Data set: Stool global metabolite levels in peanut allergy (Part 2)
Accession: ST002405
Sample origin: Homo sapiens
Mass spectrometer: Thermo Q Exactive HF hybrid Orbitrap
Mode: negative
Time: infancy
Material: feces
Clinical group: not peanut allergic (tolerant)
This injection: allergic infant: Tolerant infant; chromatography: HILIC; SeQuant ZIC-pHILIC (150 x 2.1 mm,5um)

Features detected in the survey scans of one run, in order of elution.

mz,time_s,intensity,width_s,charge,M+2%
141.0912,208,1.2e5,8,-,-
437.2543,208,1.1e5,13,-,-
286.6488,208,1.0e5,20,-,-
390.2151,210,2.6e5,11,-,-
437.3266,210,2.5e5,13,-,-
469.2659,210,2.5e5,11,-,-
263.1399,210,2.4e5,11,-,-
199.0881,210,2.2e5,19,-,-
450.2963,210,2.0e5,8,-,-
93.0332,210,1.9e5,14,-,-
511.3272,210,1.7e5,23,-,-
206.1231,210,1.7e5,11,-,-
467.3371,210,1.7e5,32,-,-
469.3161,210,1.5e5,10,-,-
210.1257,210,1.5e5,24,-,-
199.1331,210,1.4e5,14,-,-
391.1798,210,1.4e5,11,-,-
272.1356,210,1.0e5,15,-,-
190.6076,210,9.0e4,15,-,-
232.6409,210,7.8e4,35,-,-
263.1573,212,2.7e5,13,-,-
112.9701,212,2.6e5,8,-,-
558.2675,212,2.5e5,15,-,-
198.1075,212,2.5e5,13,-,-
203.0832,212,2.4e5,29,-,-
96.9578,212,2.3e5,9,-,-
77.9497,212,2.2e5,11,-,-
430.2260,212,2.1e5,13,-,-
107.8879,212,2.0e5,8,-,-
207.6193,212,1.5e5,9,-,-
213.1126,212,1.3e5,26,-,-
86.3702,212,1.2e5,9,-,-
271.1277,212,1.1e5,11,-,-
955.4888,212,1.0e5,23,-,-
107.8850,212,7.7e4,16,-,-
86.3673,212,7.0e4,18,-,-
221.0833,214,2.8e5,6,-,-
439.2700,214,2.7e5,13,-,-
599.2512,214,2.6e5,7,-,-
154.0614,214,2.5e5,11,-,-
